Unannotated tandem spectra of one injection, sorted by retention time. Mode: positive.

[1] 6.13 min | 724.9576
m/z 724.9581 100, 133.0843 33, 89.0584 27, 722.4869 25, 722.9872 20, 177.1131 16, 365.1343 12, 247.2043 11, 221.1364 10, 291.2313 9, 199.1248 7, 716.9445 7, 716.4542 7, 243.1519 6, 121.0620 6, 451.2327 6, 265.1678 5, 399.2872 5, 714.4646 5, 723.4395 5, 349.1784 5, 713.9764 5, 102.0677 4, 309.1941 4, 335.2557 4, 407.2058 4, 144.0780 4, 495.2611 4.

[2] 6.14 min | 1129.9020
m/z 359.2942 100, 753.6029 33, 360.2976 26, 754.6060 17, 341.2832 12, 735.5916 8, 323.2731 6, 195.1375 6, 755.6119 5, 249.1847 4, 263.2002 4.

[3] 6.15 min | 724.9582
m/z 724.9568 100, 722.4797 28, 133.0847 24, 89.0578 24, 722.9836 23, 177.1118 18, 247.2061 13, 291.2318 11, 365.1327 10, 166.0888 10, 221.1388 9, 716.4554 8, 121.0651 7, 451.2264 7, 87.0407 6, 716.9377 5, 265.1577 5, 155.0976 5, 713.9581 5, 419.2242 4, 692.4691 4, 463.2469 4, 309.1890 4, 407.2033 4, 131.0696 4, 199.1286 4, 165.0881 3, 85.0998 3.

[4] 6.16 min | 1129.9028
m/z 359.2943 100, 753.6033 45, 360.2974 25, 754.6066 23, 341.2839 10, 735.5923 10, 755.6086 6, 736.5958 5, 323.2734 5, 195.1375 5.

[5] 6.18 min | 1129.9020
m/z 359.2943 100, 753.6025 31, 360.2985 26, 754.6068 18, 341.2837 12, 735.5947 7, 323.2729 6, 249.1844 5, 195.1393 5, 361.3007 5, 149.1314 4, 263.1999 4.

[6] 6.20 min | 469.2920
m/z 155.0091 100, 229.0471 51, 98.9829 34, 469.2927 32, 173.0188 25, 395.2563 10, 297.2762 9, 97.0986 5, 230.0483 4, 221.2239 4.

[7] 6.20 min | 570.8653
m/z 570.8652 100, 568.2206 72, 133.0848 47, 89.0582 45, 562.3504 39, 567.2165 29, 177.1089 25, 568.3851 25, 127.1462 21, 562.8525 20, 569.2241 19, 291.2307 16, 559.8786 16, 247.2051 16, 499.2858 14, 563.3544 13, 221.1377 12, 560.3854 11, 568.8717 11, 80.0533 10, 568.3281 10, 85.0999 9, 90.0623 9, 144.0767 9, 102.0676 9, 569.3467 9, 155.0976 8, 276.1565 8.

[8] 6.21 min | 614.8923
m/z 614.8914 100, 89.0584 33, 177.1106 31, 133.0857 31, 337.1006 29, 221.1393 24, 291.2280 23, 606.3821 22, 247.2064 22, 612.4182 21, 319.2213 16, 607.3812 16, 606.8802 14, 612.9146 12, 604.4113 12, 543.2990 11, 87.0416 11, 407.1993 10, 603.9101 10, 165.0900 9, 147.0794 9, 121.0636 9, 495.2603 9, 175.0947 8, 209.1175 8, 243.1505 8, 245.1357 7, 188.1034 7.

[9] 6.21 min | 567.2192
m/z 567.2210 100, 445.1864 9, 133.0850 6, 247.2042 6, 85.0990 6, 347.1059 5, 564.3595 5, 562.3536 5, 499.2787 5, 559.8781 5, 177.1084 4, 291.2268 4, 210.1189 4, 89.0605 4, 166.0910 3, 233.0802 3, 127.1503 3, 565.3480 3, 348.1216 2, 254.1538 2, 243.1543 2, 560.3877 2, 559.8257 2, 149.0612 2, 242.2236 2, 251.1637 2, 121.0682 2, 134.0865 2.

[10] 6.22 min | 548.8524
m/z 257.1635 100, 548.8528 41, 133.0835 34, 89.0572 33, 177.1129 30, 540.8454 28, 258.1698 27, 540.3387 26, 477.2669 23, 547.3521 22, 85.0997 21, 155.0998 21, 199.1231 16, 291.2333 16, 121.0658 14, 337.0998 13, 165.0898 13, 537.8732 13, 210.1168 13, 163.0739 12, 547.3140 10, 276.1555 10, 546.3738 10, 127.1457 10, 166.0880 10, 221.1379 10, 546.3279 10, 247.2014 9.

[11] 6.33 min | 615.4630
m/z 319.2242 100, 320.2279 27, 433.3566 9, 133.0834 7, 177.1133 6, 337.0983 6, 613.3686 6, 612.4482 6, 432.3527 5, 597.4463 5, 89.0582 5, 613.2999 5, 431.3535 5, 247.2017 4.

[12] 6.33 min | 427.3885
m/z 324.3262 100, 325.3307 20, 427.3880 18, 151.0749 10, 425.2186 5.

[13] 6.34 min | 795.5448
m/z 795.5450 100, 793.5228 15, 791.5845 6, 499.3366 6, 500.3435 5, 89.0581 4, 792.4942 4, 133.0858 4, 792.6028 4, 303.1446 3, 355.1823 3, 455.3091 3, 479.3067 3, 365.1341 3, 344.1897 3, 779.3040 3, 785.1008 2, 196.0981 2, 155.9827 2, 240.1092 2, 495.2669 2, 104.0733 2, 455.2752 2, 479.2483 2, 254.2544 2, 460.2857 2, 791.4899 2, 98.9858 2.

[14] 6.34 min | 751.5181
m/z 751.5197 100, 749.4419 19, 749.4996 15, 337.1004 5, 748.5706 4, 561.3326 4, 323.2567 4, 711.9667 4, 747.5563 3, 748.4355 3, 734.4970 3, 89.0607 3, 245.0449 3, 339.2343 3, 221.0797 3, 439.2586 3, 392.2774 3, 288.1506 2, 623.2506 2, 222.1481 2, 254.1530 2, 381.2317 2, 401.2707 2, 455.2975 2, 283.2611 2, 467.3571 2, 387.3488 2, 510.7925 2.

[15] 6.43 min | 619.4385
m/z 619.4389 100, 323.2546 20, 617.4292 8, 321.2344 5, 319.2267 5, 133.0841 3, 324.2614 2, 320.2332 2, 617.3672 2, 617.1658 1, 616.3829 1, 616.4861 1, 599.4613 1, 149.0580 1, 359.2669 1, 149.1329 1, 337.1004 1, 227.1261 1, 560.7924 1.

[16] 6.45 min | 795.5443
m/z 795.5453 100, 791.6041 3, 792.5928 2, 455.3343 1, 793.5937 1, 791.5146 1, 495.3046 1, 155.0113 1, 793.5111 1, 89.0637 1, 173.0196 1, 306.2805 1, 397.3061 1.

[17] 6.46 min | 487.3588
m/z 487.3596 100, 485.3445 10, 89.0567 2, 133.0825 1, 161.1329 1, 165.1310 1, 424.3599 1, 395.1998 1, 467.3153 1, 455.3279 1, 146.1074 1, 177.1137 1, 85.0989 1, 472.3506 1, 201.1563 1, 221.1406 1, 327.2324 1, 466.2329 1, 151.0419 1, 401.2367 1, 122.0634 1, 155.0711 1, 331.1812 1, 141.1629 1, 435.2839 1, 451.1570 1, 113.0545 1, 199.1270 1.

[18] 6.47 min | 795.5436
m/z 795.5450 100, 791.5882 4, 792.5920 4, 774.5782 1, 133.0830 1, 793.6136 1, 793.4971 1, 337.1051 1, 495.3187 1, 89.0564 1, 516.3285 1, 793.4492 1, 479.2361 1, 457.3223 1, 481.3135 1, 792.4547 1.

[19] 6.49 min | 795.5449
m/z 795.5450 100, 791.5934 5, 792.5914 3, 85.0981 1, 155.0137 1, 89.0580 1, 793.5917 1, 793.4774 1.

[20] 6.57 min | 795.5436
m/z 795.5454 100, 501.2581 6, 791.5897 3, 792.5948 2, 133.0856 1, 793.5956 1, 89.0577 1, 445.1946 1, 502.2649 1.

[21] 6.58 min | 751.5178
m/z 751.5185 100, 747.5634 3, 748.5710 3, 749.5735 1, 89.0577 1.

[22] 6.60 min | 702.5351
m/z 702.5377 100, 133.0844 18, 89.0579 16, 685.5100 12, 177.1104 5, 183.2083 4, 686.5105 3, 221.1398 3, 85.0995 2, 687.5200 2, 227.2339 2, 117.0898 2, 127.1471 2, 87.0426 1, 134.0898 1, 99.1131 1, 315.2850 1, 271.2596 1, 141.1639 1, 131.0686 1, 641.5004 1, 223.1565 1, 97.1018 1, 161.1226 1, 503.3123 1, 699.4123 1, 519.3436 1, 83.0860 1.

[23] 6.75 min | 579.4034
m/z 576.4172 100, 577.4189 25, 357.2776 23, 575.4139 9, 358.2803 6, 177.1263 6.

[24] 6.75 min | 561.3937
m/z 355.2622 100, 357.2795 49, 356.2655 38, 559.3838 15, 358.2841 12, 161.1298 10, 199.1476 10, 254.2024 9, 215.1781 8, 133.1005 8, 159.1139 7, 561.3976 7, 247.1690 7, 255.2054 7, 185.1297 6, 301.2167 6, 205.1237 5, 515.3896 5, 195.1351 4, 117.0685 4.

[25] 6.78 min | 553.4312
m/z 553.4314 100, 133.0847 99, 89.0578 93, 371.2242 50, 177.1122 41, 183.2077 29, 271.2632 18, 283.1715 15, 134.0874 12, 265.1627 10, 85.0990 10, 127.1486 10, 551.3555 10, 227.2375 9, 221.1365 8, 113.1315 8, 372.2307 7, 87.0422 7, 125.1337 7, 551.6387 6, 175.0994 6, 99.1148 5, 363.2951 5, 245.1458 5, 327.1947 5, 471.3480 5, 178.1095 5, 266.1621 5.

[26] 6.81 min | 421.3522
m/z 239.1466 100, 421.3543 97, 133.0847 82, 89.0582 69, 177.1113 32, 271.2625 20, 85.0978 17, 113.1319 17, 183.2116 14, 315.2958 12, 195.1230 11, 99.1170 9, 240.1510 8, 377.3315 6, 107.0676 6, 221.1341 6, 90.0618 6, 127.1474 5, 131.0659 4, 227.2365 4, 87.0435 4.

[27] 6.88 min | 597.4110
m/z 357.2791 100, 358.2833 27, 133.0843 10, 221.1536 8, 595.3698 7, 247.1689 7, 595.3916 7, 177.1239 6, 415.2729 6, 359.2867 5, 205.1190 4, 135.1148 4.

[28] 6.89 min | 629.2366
m/z 629.2345 100, 409.1224 20, 261.1090 18, 611.4768 12, 189.0228 6, 337.1087 6, 627.4281 6, 507.2070 5, 85.1018 5, 415.2506 5, 399.2996 4, 89.0563 4, 133.0846 4, 410.1279 4, 167.1106 4, 573.4322 4, 329.2992 4, 471.4639 4, 381.3349 4, 177.1102 4, 627.3932 4, 292.2383 3, 511.3372 3, 171.1224 3, 474.7946 3, 301.1624 3, 107.0866 3, 427.3508 3.

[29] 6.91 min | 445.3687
m/z 443.3343 100, 165.0904 11.

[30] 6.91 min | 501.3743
m/z 501.3731 100, 499.3776 33, 498.3704 3, 224.0374 2, 135.1223 2, 135.0848 2, 180.0717 2, 254.0901 2, 112.1199 2, 227.9482 2, 117.0757 2, 173.0917 2, 195.0988 2, 289.1986 2, 424.9304 2, 282.2130 2, 426.7799 2, 439.6900 2, 89.0578 2, 276.0034 2, 403.6888 2, 485.3615 2, 207.1652 2, 208.1574 2, 229.1595 2, 383.1730 2, 184.1738 2, 441.2975 2.

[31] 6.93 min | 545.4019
m/z 545.4031 100, 543.3338 3, 543.3984 3, 337.1058 3, 299.2572 3, 291.2208 2, 271.2456 2, 81.0694 2, 281.2333 2, 357.2848 2, 245.2277 1, 307.1620 1, 530.6055 1, 543.2932 1, 130.0505 1, 510.3192 1, 175.1472 1, 227.1591 1, 279.2312 1, 351.2661 1, 355.2858 1, 406.3177 1, 135.1208 1, 107.0679 1, 140.8866 1, 230.2068 1, 283.2387 1, 472.2585 1.

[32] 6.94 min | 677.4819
m/z 677.4822 100, 365.1345 34, 337.1062 15, 366.1385 9, 338.1058 4, 675.4669 3, 674.5259 2, 344.3135 2, 367.1362 2, 674.4080 2, 365.0618 2, 659.5032 2, 305.1836 2, 308.1505 2, 621.4188 1, 632.3877 1, 207.1190 1, 335.2487 1, 361.2553 1, 595.3403 1.

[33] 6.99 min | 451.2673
m/z 451.2680 100, 435.3681 13, 449.3174 7, 431.3470 6, 229.1636 6, 233.1520 5, 173.0957 5, 201.1578 4, 215.1398 4, 137.0627 3, 422.2592 3, 316.2797 3, 395.1724 3, 397.1913 3, 243.2101 3, 240.1698 3, 177.1094 3, 207.0741 3, 397.3338 3, 404.4010 3, 109.0289 3, 448.3102 3, 364.2874 3, 384.3270 3, 449.2505 3, 109.1022 2, 155.0818 2, 434.3199 2.

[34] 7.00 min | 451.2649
m/z 451.2674 100, 435.3670 10, 449.3231 7, 151.0760 6, 149.0569 5, 407.3272 4, 449.1474 4, 132.1050 4, 413.3668 4, 395.2025 3, 436.3753 3, 160.1182 3, 449.2589 3, 131.0865 3, 325.7773 3, 431.3581 3, 262.9076 3, 325.3003 3, 265.1708 3, 395.1339 2, 403.3448 2, 430.3451 2, 157.1183 2, 395.8094 2, 448.1671 2, 185.1318 2, 271.0454 2, 392.3490 2.

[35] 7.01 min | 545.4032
m/z 545.4025 100, 543.3900 4, 542.4431 2, 543.3366 2, 127.1163 2, 117.0927 2, 144.0852 2, 433.2883 1, 337.1082 1, 538.6882 1, 373.3187 1, 487.2116 1, 127.0008 1, 235.1243 1, 387.3734 1, 299.2615 1, 462.4423 1, 166.0897 1, 183.1423 1, 197.1153 1, 245.1559 1, 536.9103 1, 542.3948 1, 538.3505 1, 149.0963 1, 227.1445 1, 318.8951 1, 445.2252 1.

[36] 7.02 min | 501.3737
m/z 501.3762 100, 499.3749 30, 137.1343 3, 498.3591 2, 499.2355 1, 211.1429 1.

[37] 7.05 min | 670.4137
m/z 464.2794 100, 201.1602 24, 465.2868 20, 126.0215 15, 670.4202 13, 123.1122 11, 215.1838 10, 262.1133 10, 337.1073 10, 89.0581 10, 175.1454 9, 149.1360 9, 189.1583 9, 466.2744 8, 368.1926 8, 633.4542 8, 655.5108 8, 185.1302 8, 348.1039 8, 277.2272 7, 285.0221 7, 365.1436 7, 219.1045 7, 177.1279 7, 651.4089 7, 649.3167 6, 667.5108 6, 153.0882 6.

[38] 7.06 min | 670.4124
m/z 464.2819 100, 465.2866 24, 161.1314 19, 201.1635 18, 133.0842 15, 175.1499 11, 339.2745 10, 189.1658 10, 466.2860 10, 126.0212 9, 353.2023 8, 655.5018 8, 208.0624 7, 254.2046 7, 366.1414 7, 135.1154 7, 667.4182 6, 340.2696 6, 89.0600 6, 283.2389 6, 163.1533 6, 164.9286 5, 124.0799 5, 215.1789 5, 262.1090 5, 615.4221 5, 649.4637 5, 105.0706 5.

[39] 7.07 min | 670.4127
m/z 464.2800 100, 465.2819 37, 201.1616 16, 466.2850 14, 215.1819 13, 339.2578 13, 126.0210 11, 229.1540 9, 365.1374 8, 163.1514 8, 177.1227 7, 133.0793 7, 231.1746 6, 465.2421 6, 311.3008 6, 321.2536 6, 229.2005 6, 161.1292 6, 208.0623 6, 135.1146 6, 464.2040 6, 145.0988 5, 147.1159 5, 467.2736 5, 119.0818 5, 337.1072 5, 133.1003 5, 262.1113 5.

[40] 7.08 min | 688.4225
m/z 464.2815 100, 465.2835 30, 126.0198 10, 201.1658 9, 339.2687 9, 466.2814 7, 149.1321 6, 175.1489 5, 686.5052 5, 215.1795 5.

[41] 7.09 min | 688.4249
m/z 464.2837 100, 465.2832 27, 201.1619 10, 215.1792 9, 466.2856 9, 339.2683 9, 208.0635 8, 126.0222 6, 121.0990 5, 321.2544 5, 686.5059 5, 211.1485 4.

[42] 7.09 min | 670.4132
m/z 464.2829 100, 465.2815 22, 339.2678 15, 466.2882 14, 126.0210 12, 201.1601 10, 161.1340 7, 135.1161 6, 340.2738 5, 243.2087 5, 189.1287 5, 159.1172 5, 325.2009 4, 302.1519 4, 321.2563 4, 365.1356 4.

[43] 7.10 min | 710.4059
m/z 148.0028 100, 710.4092 90, 486.2650 80, 365.1378 58, 692.4014 31, 488.2726 25, 366.1379 24, 487.2726 20, 615.4318 12, 586.4005 12, 149.9988 11, 466.2779 11, 585.3928 11, 693.4019 11, 133.0853 10, 229.1233 10, 395.2429 10, 236.1930 9, 505.2727 9, 149.0057 9, 205.0988 9, 365.0971 9, 333.1968 8, 416.3209 8, 633.4537 8, 489.2792 8, 169.0697 8, 246.0736 8.

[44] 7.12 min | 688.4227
m/z 464.2815 100, 465.2843 30, 126.0192 12, 685.4348 9, 215.1818 9, 466.2770 9, 686.5027 8, 201.1617 7, 339.2646 6, 482.2990 6, 670.4212 6, 340.2715 5, 175.1509 5, 262.1052 5, 302.1412 4, 365.1352 4, 382.2095 4, 337.1037 4, 225.1638 4, 686.5675 4, 464.2003 4.

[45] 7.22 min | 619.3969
m/z 619.3954 100, 413.2650 53, 431.2766 8, 414.2718 8, 356.2639 5, 617.3983 4, 357.2713 4, 355.2654 4, 415.2776 3, 617.4587 3, 229.1174 2.

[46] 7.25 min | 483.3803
m/z 483.3791 100, 481.3601 26, 481.3132 5, 451.3614 4, 480.2981 3, 481.4472 3, 449.3656 3, 133.0862 2, 309.1824 2, 397.2722 2, 125.0915 2, 338.6953 2, 415.7083 2, 89.0600 2, 324.2570 2, 151.1033 2, 201.1652 2, 87.0649 2, 167.1841 2, 264.0029 2, 480.3439 2, 122.0738 2, 406.2961 2, 172.1053 2, 245.1390 2, 444.3482 2, 465.3328 2, 469.3453 2.

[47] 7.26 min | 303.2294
m/z 303.2310 100, 235.1684 66, 122.1063 57, 287.2170 45, 235.1328 41, 265.1705 41, 292.1544 41, 300.8648 41, 262.1948 38, 90.0266 34, 113.1330 34, 251.2344 34, 253.0842 30, 147.1130 29, 121.0998 26, 196.1371 26, 151.1465 24, 231.2105 22, 80.0467 21, 85.0993 21.

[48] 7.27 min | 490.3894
m/z 490.3909 100, 487.3354 13, 206.0846 12, 475.2954 11, 473.3535 10, 180.1014 7, 400.3565 7, 147.1098 7, 149.0943 7, 442.7257 6, 127.0727 6, 195.1859 6, 488.3395 6, 488.3667 5, 136.0726 5, 192.1026 5, 326.9736 5, 357.2810 5, 373.2239 5, 315.2909 5, 317.2123 5, 235.2016 5, 455.3542 5, 337.2125 5, 369.2669 5, 429.3596 5, 107.0843 4, 277.1922 4.

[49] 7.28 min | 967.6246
m/z 967.6165 100, 963.6700 17, 921.6097 15, 483.3822 13, 965.5824 10, 964.6290 8, 965.6580 8, 922.6312 7, 87.0419 7, 776.6903 6, 964.6813 6, 145.1037 6, 524.3452 6, 386.3144 5, 489.3312 5, 495.3468 5, 965.7247 5, 454.2660 5, 497.3568 5, 128.1069 5, 183.0998 5, 475.2800 5, 489.3686 5, 660.4500 5, 965.5296 5, 231.1182 4, 702.7276 4, 504.7674 4.

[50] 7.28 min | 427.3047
m/z 427.3024 100, 425.2902 44, 425.2123 18, 425.3803 9, 425.3592 8, 165.0858 6, 169.0846 5, 365.1375 5, 286.2606 5, 148.1174 5, 177.1646 5, 210.1324 5, 298.2670 5, 107.0879 4, 101.0539 4, 309.1094 4, 217.1545 4, 411.2982 4, 381.2963 4, 357.3634 4, 249.9162 3, 257.2280 3, 289.2242 3, 424.3130 3, 97.0903 3, 119.0851 3, 249.2556 3, 123.1155 3.

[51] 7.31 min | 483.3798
m/z 483.3812 100, 481.3620 22, 162.0220 4, 467.3543 3, 124.0439 3, 367.3012 2, 187.1493 2, 455.3899 2, 454.3812 2, 295.2332 2, 239.1142 2, 101.0674 2, 220.0681 2, 257.2378 2, 445.3340 2, 127.0706 1, 225.2312 1, 465.3243 1, 221.0791 1, 413.3341 1, 337.2324 1, 117.0883 1, 123.0390 1, 479.5723 1, 294.9374 1, 171.0953 1, 203.0026 1, 243.1941 1.

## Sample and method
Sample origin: Homo sapiens
Acquired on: maXis
Preparation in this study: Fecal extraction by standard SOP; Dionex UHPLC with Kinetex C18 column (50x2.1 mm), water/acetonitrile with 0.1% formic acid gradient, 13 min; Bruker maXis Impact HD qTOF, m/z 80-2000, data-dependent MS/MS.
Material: feces
Project: Danone fermentation study
